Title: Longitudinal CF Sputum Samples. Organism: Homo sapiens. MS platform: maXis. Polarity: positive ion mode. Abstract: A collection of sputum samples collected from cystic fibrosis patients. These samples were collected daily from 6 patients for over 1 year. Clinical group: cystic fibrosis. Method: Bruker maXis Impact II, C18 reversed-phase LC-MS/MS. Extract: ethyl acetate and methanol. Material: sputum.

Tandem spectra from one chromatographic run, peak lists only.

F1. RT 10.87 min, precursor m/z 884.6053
m/z & abundance (%) \\
184.073 & 62 \\
185.076 & 9 \\
217.123 & 3 \\
251.126 & 3 \\
520.497 & 3 \\
538.521 & 5 \\
539.523 & 3 \\
556.537 & 6 \\
880.698 & 5 \\
880.761 & 3 \\
881.719 & 4 \\
882.723 & 6 \\
884.607 & 100 \\

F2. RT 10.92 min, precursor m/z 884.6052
m/z & abundance (%) \\
184.072 & 23 \\
185.072 & 2 \\
283.021 & 4 \\
291.164 & 1 \\
318.297 & 2 \\
319.190 & 1 \\
388.203 & 1 \\
425.240 & 1 \\
525.204 & 1 \\
564.508 & 1 \\
603.888 & 1 \\
856.014 & 1 \\
880.695 & 2 \\
881.704 & 2 \\
882.738 & 4 \\
884.608 & 100 \\

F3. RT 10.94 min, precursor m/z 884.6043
m/z & abundance (%) \\
125.001 & 1 \\
139.074 & 1 \\
181.119 & 1 \\
184.074 & 14 \\
185.075 & 3 \\
186.076 & 1 \\
253.103 & 1 \\
279.175 & 1 \\
283.026 & 1 \\
369.195 & 1 \\
397.181 & 1 \\
405.274 & 1 \\
414.216 & 1 \\
427.245 & 1 \\
538.518 & 1 \\
539.531 & 1 \\
541.350 & 1 \\
556.527 & 2 \\
557.526 & 1 \\
619.608 & 1 \\
627.532 & 1 \\
818.598 & 1 \\
879.716 & 1 \\
880.702 & 1 \\
881.691 & 1 \\
881.734 & 1 \\
882.741 & 1 \\
884.604 & 100 \\

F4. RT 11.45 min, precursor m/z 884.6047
m/z & abundance (%) \\
113.057 & 1 \\
119.085 & 1 \\
124.082 & 1 \\
184.071 & 12 \\
208.068 & 1 \\
221.112 & 1 \\
236.236 & 1 \\
239.074 & 1 \\
255.129 & 1 \\
283.016 & 1 \\
351.136 & 1 \\
409.185 & 1 \\
409.260 & 1 \\
425.217 & 1 \\
481.199 & 1 \\
503.290 & 1 \\
509.238 & 1 \\
525.230 & 1 \\
542.492 & 1 \\
575.438 & 1 \\
600.583 & 1 \\
640.451 & 1 \\
817.578 & 1 \\
845.640 & 1 \\
868.294 & 1 \\
880.706 & 2 \\
882.726 & 1 \\
884.607 & 100 \\

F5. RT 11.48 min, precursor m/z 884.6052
m/z & abundance (%) \\
145.101 & 1 \\
164.080 & 1 \\
180.074 & 1 \\
181.089 & 1 \\
184.072 & 9 \\
185.076 & 1 \\
197.076 & 1 \\
204.085 & 1 \\
220.152 & 1 \\
262.247 & 1 \\
283.018 & 1 \\
288.186 & 1 \\
377.223 & 1 \\
407.220 & 1 \\
408.173 & 1 \\
410.213 & 1 \\
415.186 & 1 \\
451.386 & 1 \\
471.217 & 1 \\
509.199 & 1 \\
546.515 & 1 \\
628.543 & 1 \\
825.555 & 1 \\
880.766 & 1 \\
881.693 & 1 \\
881.745 & 1 \\
882.718 & 1 \\
884.605 & 100 \\

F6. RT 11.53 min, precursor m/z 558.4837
m/z & abundance (%) \\
123.041 & 7 \\
123.118 & 6 \\
124.049 & 6 \\
141.053 & 6 \\
163.111 & 9 \\
165.088 & 7 \\
170.120 & 6 \\
177.016 & 9 \\
179.064 & 6 \\
180.101 & 7 \\
181.082 & 17 \\
196.141 & 7 \\
223.091 & 7 \\
223.139 & 8 \\
237.105 & 6 \\
253.104 & 6 \\
253.140 & 9 \\
260.237 & 10 \\
311.299 & 9 \\
313.270 & 7 \\
345.126 & 7 \\
392.281 & 7 \\
419.203 & 6 \\
425.211 & 6 \\
462.356 & 7 \\
473.395 & 6 \\
501.470 & 9 \\
558.482 & 100 \\

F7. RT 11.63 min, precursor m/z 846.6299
m/z & abundance (%) \\
146.984 & 5 \\
184.074 & 100 \\
355.064 & 7 \\
785.538 & 8 \\
786.550 & 4 \\
787.553 & 11 \\
788.560 & 6 \\
789.572 & 8 \\
844.611 & 6 \\
846.637 & 16 \\

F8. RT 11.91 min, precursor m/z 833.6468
m/z & abundance (%) \\
81.070 & 6 \\
159.142 & 6 \\
161.135 & 5 \\
184.074 & 100 \\
185.080 & 10 \\
185.104 & 9 \\
195.082 & 7 \\
203.174 & 7 \\
209.001 & 6 \\
221.120 & 7 \\
237.146 & 7 \\
337.269 & 7 \\
362.271 & 5 \\
362.305 & 5 \\
389.310 & 6 \\
446.365 & 6 \\
632.591 & 5 \\
652.890 & 5 \\
653.568 & 9 \\
691.593 & 6 \\
709.507 & 5 \\
777.594 & 11 \\
778.607 & 10 \\
787.544 & 6 \\
830.695 & 8 \\
831.312 & 7 \\
831.573 & 5 \\
831.711 & 8 \\

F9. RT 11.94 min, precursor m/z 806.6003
m/z & abundance (%) \\
146.982 & 6 \\
173.127 & 4 \\
184.073 & 100 \\
185.079 & 12 \\
337.273 & 17 \\
361.269 & 13 \\
389.299 & 13 \\
420.318 & 4 \\
605.546 & 5 \\
665.593 & 5 \\
751.520 & 6 \\
802.666 & 5 \\
804.691 & 5 \\

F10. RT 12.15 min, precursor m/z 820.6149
m/z & abundance (%) \\
146.981 & 8 \\
184.072 & 100 \\
615.573 & 6 \\
637.549 & 5 \\
759.537 & 9 \\
761.549 & 12 \\
762.557 & 5 \\
763.559 & 7 \\
818.587 & 7 \\
820.614 & 9 \\

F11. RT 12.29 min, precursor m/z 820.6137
m/z & abundance (%) \\
146.980 & 7 \\
184.073 & 100 \\
185.075 & 7 \\
761.553 & 8 \\
762.548 & 4 \\
763.560 & 15 \\

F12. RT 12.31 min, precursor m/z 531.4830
m/z & abundance (%) \\
113.059 & 8 \\
121.099 & 6 \\
131.070 & 8 \\
149.099 & 7 \\
163.146 & 7 \\
195.105 & 12 \\
197.081 & 7 \\
215.137 & 9 \\
221.107 & 6 \\
221.150 & 9 \\
230.131 & 9 \\
250.119 & 10 \\
267.121 & 7 \\
277.174 & 8 \\
297.136 & 8 \\
309.161 & 7 \\
337.238 & 7 \\
412.198 & 6 \\
415.210 & 7 \\
417.321 & 8 \\
435.274 & 7 \\
473.356 & 12 \\
475.393 & 9 \\
487.479 & 7 \\
513.378 & 15 \\
515.375 & 7 \\
529.452 & 7 \\
531.483 & 100 \\

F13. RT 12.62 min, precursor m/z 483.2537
m/z & abundance (%) \\
109.102 & 25 \\
121.063 & 24 \\
123.040 & 100 \\
123.078 & 23 \\
137.058 & 30 \\
139.073 & 27 \\
163.074 & 20 \\
179.067 & 20 \\
179.103 & 29 \\
181.083 & 29 \\
182.086 & 31 \\
193.082 & 21 \\
195.097 & 39 \\
209.078 & 26 \\
221.113 & 35 \\
223.093 & 20 \\
237.111 & 46 \\
239.124 & 19 \\
251.124 & 31 \\
253.104 & 23 \\
293.131 & 23 \\
293.168 & 28 \\
295.152 & 41 \\
351.178 & 24 \\
353.186 & 27 \\
481.242 & 47 \\
481.268 & 50 \\
483.260 & 58 \\

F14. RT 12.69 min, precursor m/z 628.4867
m/z & abundance (%) \\
123.042 & 8 \\
137.061 & 7 \\
181.083 & 8 \\
193.091 & 5 \\
193.124 & 7 \\
197.080 & 7 \\
209.052 & 7 \\
210.080 & 5 \\
223.064 & 8 \\
236.211 & 5 \\
237.104 & 11 \\
255.123 & 5 \\
266.282 & 5 \\
267.157 & 5 \\
268.146 & 5 \\
268.308 & 7 \\
278.174 & 6 \\
281.139 & 5 \\
295.151 & 5 \\
337.147 & 5 \\
351.166 & 7 \\
353.154 & 5 \\
355.076 & 8 \\
423.366 & 6 \\
497.348 & 5 \\
560.499 & 100 \\
561.501 & 26 \\
567.546 & 9 \\

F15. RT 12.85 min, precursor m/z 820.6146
m/z & abundance (%) \\
153.095 & 4 \\
184.074 & 100 \\
759.519 & 7 \\
761.534 & 9 \\
763.547 & 16 \\
764.553 & 7 \\
818.596 & 9 \\
820.626 & 12 \\

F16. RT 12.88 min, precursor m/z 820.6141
m/z & abundance (%) \\
146.982 & 6 \\
184.073 & 100 \\
185.077 & 5 \\
760.527 & 6 \\
761.542 & 13 \\
762.548 & 4 \\
763.554 & 12 \\
764.575 & 5 \\
818.584 & 6 \\
820.621 & 13 \\

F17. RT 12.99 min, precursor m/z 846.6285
m/z & abundance (%) \\
146.983 & 7 \\
153.050 & 5 \\
167.072 & 5 \\
184.071 & 100 \\
184.107 & 5 \\
209.082 & 5 \\
254.108 & 4 \\
287.089 & 4 \\
329.159 & 4 \\
351.153 & 4 \\
355.070 & 6 \\
458.228 & 5 \\
485.270 & 5 \\
495.292 & 4 \\
529.217 & 5 \\
602.535 & 5 \\
643.595 & 7 \\
663.560 & 8 \\
785.553 & 15 \\
786.536 & 8 \\
787.560 & 24 \\
788.576 & 15 \\
789.557 & 17 \\
791.602 & 5 \\
843.488 & 5 \\
844.613 & 8 \\
844.666 & 9 \\
846.625 & 39 \\

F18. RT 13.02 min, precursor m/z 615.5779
m/z & abundance (%) \\
99.043 & 9 \\
109.061 & 8 \\
123.039 & 8 \\
163.074 & 15 \\
181.087 & 8 \\
184.067 & 6 \\
193.084 & 7 \\
197.082 & 8 \\
211.134 & 8 \\
221.122 & 7 \\
223.097 & 13 \\
239.126 & 8 \\
267.029 & 8 \\
292.246 & 7 \\
294.110 & 7 \\
304.163 & 7 \\
311.159 & 11 \\
327.147 & 7 \\
329.164 & 8 \\
335.214 & 7 \\
351.172 & 7 \\
385.201 & 7 \\
406.330 & 7 \\
555.396 & 8 \\
559.429 & 8 \\
613.349 & 9 \\
613.509 & 10 \\
615.576 & 100 \\

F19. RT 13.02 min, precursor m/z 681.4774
m/z & abundance (%) \\
181.081 & 5 \\
439.202 & 8 \\
440.208 & 9 \\
495.264 & 70 \\
496.264 & 28 \\
497.271 & 4 \\
551.329 & 93 \\
552.332 & 38 \\
553.324 & 7 \\
607.390 & 100 \\
608.395 & 53 \\
609.396 & 8 \\
663.455 & 60 \\
664.455 & 35 \\
665.452 & 6 \\

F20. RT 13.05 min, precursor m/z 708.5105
m/z & abundance (%) \\
131.079 & 5 \\
169.050 & 9 \\
184.074 & 8 \\
209.075 & 5 \\
261.145 & 6 \\
279.172 & 6 \\
322.147 & 6 \\
359.302 & 5 \\
381.191 & 7 \\
393.252 & 4 \\
425.415 & 5 \\
439.208 & 6 \\
495.264 & 58 \\
495.342 & 6 \\
496.267 & 21 \\
497.270 & 7 \\
520.515 & 5 \\
551.326 & 99 \\
552.330 & 27 \\
553.334 & 13 \\
581.214 & 5 \\
607.392 & 100 \\
608.397 & 25 \\
639.491 & 5 \\
663.454 & 75 \\
664.459 & 31 \\
665.466 & 13 \\
671.592 & 4 \\

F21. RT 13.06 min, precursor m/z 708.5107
m/z & abundance (%) \\
167.145 & 4 \\
179.066 & 6 \\
339.103 & 5 \\
381.179 & 4 \\
495.266 & 46 \\
495.333 & 6 \\
496.266 & 12 \\
497.282 & 5 \\
551.329 & 87 \\
552.329 & 36 \\
553.331 & 12 \\
607.391 & 100 \\
608.389 & 32 \\
609.393 & 11 \\
663.450 & 74 \\
664.455 & 42 \\
665.453 & 14 \\
708.516 & 7 \\

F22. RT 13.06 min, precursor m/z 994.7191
m/z & abundance (%) \\
113.058 & 3 \\
234.125 & 2 \\
294.179 & 3 \\
327.138 & 7 \\
327.172 & 6 \\
329.158 & 12 \\
329.195 & 2 \\
329.230 & 2 \\
330.160 & 4 \\
331.156 & 3 \\
333.150 & 3 \\
333.189 & 4 \\
335.147 & 5 \\
335.175 & 6 \\
335.211 & 5 \\
336.164 & 2 \\
337.154 & 3 \\
590.619 & 2 \\
663.453 & 3 \\
685.440 & 4 \\
768.588 & 5 \\
777.442 & 2 \\
794.601 & 3 \\
823.668 & 2 \\
990.178 & 3 \\
990.705 & 3 \\
991.683 & 3 \\
994.717 & 100 \\

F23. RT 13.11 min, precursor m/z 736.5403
m/z & abundance (%) \\
121.096 & 11 \\
124.998 & 9 \\
157.118 & 8 \\
164.020 & 9 \\
174.137 & 8 \\
176.127 & 7 \\
184.074 & 100 \\
191.068 & 7 \\
221.082 & 7 \\
223.114 & 10 \\
265.113 & 10 \\
285.163 & 9 \\
305.131 & 10 \\
361.265 & 9 \\
409.264 & 9 \\
469.309 & 7 \\
491.201 & 8 \\
495.266 & 23 \\
535.379 & 7 \\
551.437 & 13 \\
552.335 & 12 \\
592.577 & 18 \\
607.375 & 16 \\
663.457 & 16 \\
697.554 & 9 \\
733.503 & 8 \\
734.031 & 9 \\
734.579 & 9 \\

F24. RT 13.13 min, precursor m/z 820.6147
m/z & abundance (%) \\
146.981 & 8 \\
156.139 & 4 \\
184.073 & 100 \\
185.075 & 6 \\
186.088 & 4 \\
759.523 & 7 \\
761.539 & 11 \\
763.548 & 11 \\
764.567 & 4 \\
818.598 & 7 \\
820.615 & 17 \\

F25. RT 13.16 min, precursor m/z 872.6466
m/z & abundance (%) \\
83.089 & 7 \\
86.096 & 14 \\
146.981 & 18 \\
184.075 & 100 \\
184.134 & 6 \\
201.166 & 7 \\
206.133 & 6 \\
208.112 & 8 \\
212.205 & 9 \\
229.935 & 10 \\
269.139 & 7 \\
297.143 & 6 \\
365.166 & 7 \\
403.203 & 6 \\
409.229 & 7 \\
534.508 & 6 \\
553.305 & 6 \\
620.308 & 6 \\
667.601 & 7 \\
742.587 & 6 \\
813.579 & 51 \\
814.572 & 25 \\
815.597 & 41 \\
816.615 & 7 \\
817.601 & 20 \\
818.623 & 7 \\
870.622 & 23 \\
872.644 & 69 \\

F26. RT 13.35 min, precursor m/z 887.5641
m/z & abundance (%) \\
117.068 & 5 \\
145.096 & 5 \\
149.123 & 5 \\
184.074 & 33 \\
264.270 & 7 \\
267.271 & 5 \\
283.018 & 11 \\
341.308 & 30 \\
342.300 & 12 \\
531.276 & 6 \\
605.552 & 6 \\
606.553 & 4 \\
627.450 & 5 \\
627.536 & 100 \\
628.535 & 30 \\
629.548 & 41 \\
630.554 & 11 \\
842.576 & 4 \\
884.605 & 6 \\
885.537 & 5 \\
885.601 & 5 \\

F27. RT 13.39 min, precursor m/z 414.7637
m/z & abundance (%) \\
108.088 & 12 \\
120.082 & 15 \\
181.027 & 19 \\
184.075 & 19 \\
190.961 & 22 \\
195.967 & 14 \\
213.976 & 10 \\
223.961 & 13 \\
228.977 & 14 \\
231.989 & 15 \\
252.957 & 13 \\
262.258 & 12 \\
308.878 & 13 \\
313.044 & 13 \\
319.189 & 12 \\
321.205 & 26 \\
323.240 & 14 \\
331.214 & 38 \\
335.167 & 13 \\
337.178 & 28 \\
339.217 & 100 \\
341.236 & 16 \\
345.205 & 15 \\
353.189 & 12 \\
355.187 & 30 \\
357.226 & 45 \\
359.245 & 29 \\
361.246 & 15 \\

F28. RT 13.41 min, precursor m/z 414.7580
m/z & abundance (%) \\
136.926 & 15 \\
163.016 & 19 \\
190.962 & 17 \\
195.966 & 19 \\
213.955 & 14 \\
213.977 & 23 \\
231.047 & 11 \\
231.989 & 20 \\
232.947 & 10 \\
241.978 & 11 \\
283.280 & 10 \\
312.027 & 15 \\
321.208 & 38 \\
323.221 & 12 \\
331.213 & 18 \\
333.140 & 11 \\
339.219 & 100 \\
339.295 & 11 \\
340.217 & 17 \\
341.228 & 16 \\
351.179 & 14 \\
355.196 & 45 \\
356.195 & 18 \\
357.241 & 34 \\
358.230 & 15 \\
367.243 & 14 \\
398.238 & 11 \\
405.130 & 15 \\

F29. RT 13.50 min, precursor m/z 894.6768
m/z & abundance (%) \\
126.054 & 28 \\
170.043 & 33 \\
352.127 & 28 \\
583.556 & 28 \\
605.542 & 30 \\
626.312 & 38 \\
627.532 & 88 \\
629.538 & 45 \\
631.555 & 59 \\
719.874 & 33 \\
745.894 & 28 \\
765.675 & 31 \\
792.354 & 32 \\
792.565 & 32 \\
821.637 & 28 \\
833.011 & 34 \\
839.393 & 29 \\
847.364 & 34 \\
853.874 & 29 \\
863.252 & 30 \\
864.637 & 39 \\
884.481 & 29 \\
885.650 & 30 \\
887.987 & 32 \\
888.919 & 30 \\
891.475 & 29 \\
893.110 & 62 \\
894.666 & 100 \\

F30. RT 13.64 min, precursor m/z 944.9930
m/z & abundance (%) \\
127.090 & 26 \\
132.100 & 15 \\
136.074 & 23 \\
213.111 & 17 \\
245.967 & 18 \\
275.133 & 16 \\
317.212 & 20 \\
506.912 & 14 \\
676.276 & 23 \\
676.933 & 19 \\
679.760 & 20 \\
690.322 & 16 \\
705.843 & 19 \\
733.117 & 17 \\
755.536 & 17 \\
756.911 & 23 \\
763.222 & 21 \\
797.788 & 21 \\
804.806 & 15 \\
808.821 & 17 \\
822.017 & 27 \\
844.741 & 15 \\
848.603 & 19 \\
854.761 & 18 \\
855.764 & 15 \\
922.001 & 16 \\
942.750 & 15 \\
944.995 & 100 \\

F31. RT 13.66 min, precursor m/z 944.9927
m/z & abundance (%) \\
129.111 & 41 \\
135.002 & 100 \\
136.058 & 54 \\
165.053 & 49 \\
167.091 & 63 \\
173.126 & 45 \\
185.101 & 44 \\
235.112 & 44 \\
332.078 & 61 \\
346.053 & 51 \\
365.210 & 41 \\
549.288 & 49 \\
551.312 & 52 \\
586.609 & 43 \\
629.314 & 49 \\
634.853 & 72 \\
641.607 & 54 \\
652.118 & 48 \\
676.852 & 51 \\
705.091 & 60 \\
712.795 & 55 \\
720.613 & 60 \\
738.197 & 44 \\
751.674 & 48 \\
772.929 & 48 \\
785.795 & 65 \\
798.742 & 45 \\
876.991 & 54 \\
